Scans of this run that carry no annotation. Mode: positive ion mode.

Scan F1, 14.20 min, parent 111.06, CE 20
strong (>30%): 82.06

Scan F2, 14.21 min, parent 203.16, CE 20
strong (>30%): 70.07 116.08

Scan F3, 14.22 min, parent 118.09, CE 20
strong (>30%): 118.09

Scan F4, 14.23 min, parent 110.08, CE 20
strong (>30%): 82.06 83.06

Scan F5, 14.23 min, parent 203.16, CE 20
strong (>30%): 70.07 203.15

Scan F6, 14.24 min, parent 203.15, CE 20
strong (>30%): 70.07 71.06 116.07 203.15

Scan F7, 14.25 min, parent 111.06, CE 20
strong (>30%): 82.06

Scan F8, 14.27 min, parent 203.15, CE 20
strong (>30%): 70.07 71.06 116.07 203.15
medium (5-30%): 88.09 172.11

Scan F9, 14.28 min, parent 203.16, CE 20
strong (>30%): 70.07 71.06 116.07 203.15
medium (5-30%): 88.09 101.01

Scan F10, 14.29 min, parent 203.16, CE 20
strong (>30%): 70.07 71.06 116.08 203.16
medium (5-30%): 133.10

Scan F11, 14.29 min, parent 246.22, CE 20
strong (>30%): 246.21
medium (5-30%): 88.08

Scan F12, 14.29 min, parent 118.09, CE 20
strong (>30%): 118.09

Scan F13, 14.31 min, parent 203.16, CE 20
strong (>30%): 70.07 71.06 116.08 203.16
medium (5-30%): 88.09 133.10 172.11

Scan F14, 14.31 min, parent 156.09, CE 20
strong (>30%): 110.08
medium (5-30%): 82.06 83.06 93.05 95.06 111.08 156.08

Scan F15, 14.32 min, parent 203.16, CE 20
strong (>30%): 70.07 71.06 116.08 203.16
medium (5-30%): 88.09

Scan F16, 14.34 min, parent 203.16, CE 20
strong (>30%): 70.07 71.06 116.07 203.16
medium (5-30%): 88.09 115.09 133.10 158.13 172.11

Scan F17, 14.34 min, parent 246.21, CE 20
strong (>30%): 246.21
medium (5-30%): 70.07 88.08

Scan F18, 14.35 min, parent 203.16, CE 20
strong (>30%): 70.07 71.06 116.08 203.16
medium (5-30%): 88.09 115.09 119.02 133.10 158.13 172.11

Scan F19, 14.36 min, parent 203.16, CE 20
strong (>30%): 70.07 71.06 88.09 116.08 203.16
medium (5-30%): 133.10 158.13 172.11

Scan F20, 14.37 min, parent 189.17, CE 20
strong (>30%): 84.08 130.09

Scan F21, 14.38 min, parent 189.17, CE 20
strong (>30%): 84.08 130.09

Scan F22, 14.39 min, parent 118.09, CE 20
strong (>30%): 118.09

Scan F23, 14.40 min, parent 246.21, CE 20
strong (>30%): 88.08 246.21
medium (5-30%): 228.20

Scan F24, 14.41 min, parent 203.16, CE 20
strong (>30%): 70.07 71.06 88.09 116.08 203.16
medium (5-30%): 115.09 133.10 158.14 172.11

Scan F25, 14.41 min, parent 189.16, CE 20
strong (>30%): 84.08 130.09
medium (5-30%): 189.17

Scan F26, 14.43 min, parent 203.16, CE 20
strong (>30%): 70.07 71.06 88.09 116.07 203.16
medium (5-30%): 115.09 117.08 133.10 158.14 172.11

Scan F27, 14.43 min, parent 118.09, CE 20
strong (>30%): 118.09

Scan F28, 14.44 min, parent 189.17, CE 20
strong (>30%): 84.09 130.09 189.17

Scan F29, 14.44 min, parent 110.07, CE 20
strong (>30%): 83.06

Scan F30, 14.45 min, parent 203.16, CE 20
strong (>30%): 70.07 71.06 116.07 203.16
medium (5-30%): 88.09 115.09 158.13 172.11

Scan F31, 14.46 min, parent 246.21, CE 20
strong (>30%): 88.08 246.21

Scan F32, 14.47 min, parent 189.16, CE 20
strong (>30%): 84.08 130.09
medium (5-30%): 189.17

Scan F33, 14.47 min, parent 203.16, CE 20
strong (>30%): 70.07 71.06 88.09 116.08 203.16
medium (5-30%): 115.09 133.10 158.13

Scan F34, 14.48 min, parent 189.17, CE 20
strong (>30%): 84.08 130.09
medium (5-30%): 189.16

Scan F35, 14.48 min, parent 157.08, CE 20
strong (>30%): 110.08
medium (5-30%): 82.06 83.06 93.05 95.06 98.98 111.08
weak (<5%): 81.05

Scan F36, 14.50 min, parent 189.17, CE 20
strong (>30%): 84.08 130.09
medium (5-30%): 189.16

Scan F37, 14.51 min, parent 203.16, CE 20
strong (>30%): 70.07 71.06 88.09 116.08 203.16
medium (5-30%): 72.08 133.10 158.13 172.11

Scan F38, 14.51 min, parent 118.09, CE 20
strong (>30%): 118.09

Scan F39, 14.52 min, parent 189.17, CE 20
strong (>30%): 84.08 130.09
medium (5-30%): 189.16

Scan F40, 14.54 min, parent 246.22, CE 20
strong (>30%): 228.20 246.21
medium (5-30%): 88.08

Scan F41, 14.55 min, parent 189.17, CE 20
strong (>30%): 84.08 130.09
medium (5-30%): 189.17

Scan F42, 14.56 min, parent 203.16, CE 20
strong (>30%): 70.07 71.06 88.09 116.08 203.16
medium (5-30%): 115.09 158.13

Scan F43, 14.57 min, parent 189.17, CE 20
strong (>30%): 84.08 130.09 189.17

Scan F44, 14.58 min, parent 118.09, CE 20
strong (>30%): 118.09

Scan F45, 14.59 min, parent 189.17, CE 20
strong (>30%): 84.08 130.09 189.16

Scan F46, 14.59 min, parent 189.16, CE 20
strong (>30%): 84.08 130.09
medium (5-30%): 189.17

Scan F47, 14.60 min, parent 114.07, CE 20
strong (>30%): 114.07

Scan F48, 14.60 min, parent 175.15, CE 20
strong (>30%): 84.08

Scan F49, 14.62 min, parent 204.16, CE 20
strong (>30%): 70.07 71.06 88.09 116.08
medium (5-30%): 158.13

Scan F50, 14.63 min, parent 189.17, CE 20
strong (>30%): 84.08 130.09
medium (5-30%): 189.17

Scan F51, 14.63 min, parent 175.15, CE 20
strong (>30%): 84.08

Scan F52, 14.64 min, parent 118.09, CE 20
strong (>30%): 118.09

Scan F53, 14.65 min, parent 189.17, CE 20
strong (>30%): 84.08 130.09
medium (5-30%): 189.17

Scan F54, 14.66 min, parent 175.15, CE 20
strong (>30%): 84.08 130.09

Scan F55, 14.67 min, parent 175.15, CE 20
strong (>30%): 84.08 130.09

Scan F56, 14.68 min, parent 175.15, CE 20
strong (>30%): 84.08 130.09

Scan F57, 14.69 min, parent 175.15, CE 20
strong (>30%): 84.08 130.09

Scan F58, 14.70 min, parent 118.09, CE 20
strong (>30%): 118.09

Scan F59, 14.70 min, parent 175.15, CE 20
strong (>30%): 84.08 130.09

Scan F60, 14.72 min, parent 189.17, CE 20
strong (>30%): 84.08 130.09
medium (5-30%): 189.17

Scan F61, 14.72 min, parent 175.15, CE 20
strong (>30%): 84.08
medium (5-30%): 130.09

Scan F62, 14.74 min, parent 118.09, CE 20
strong (>30%): 118.09

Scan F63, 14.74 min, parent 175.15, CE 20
strong (>30%): 84.08 130.09

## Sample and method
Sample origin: Homo sapiens
MS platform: Bruker Impact II QqTOF
Sample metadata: clinical group: compensated NAFLD-related cirrhosis; method: HILIC; SeQuant ZIC-pHILIC Column; Bruker Impact II QqTOF; material: serum; chromatography: HILIC; SeQuant ZIC-pHILIC Column
Title: Cirrhosis-related metabolomics study
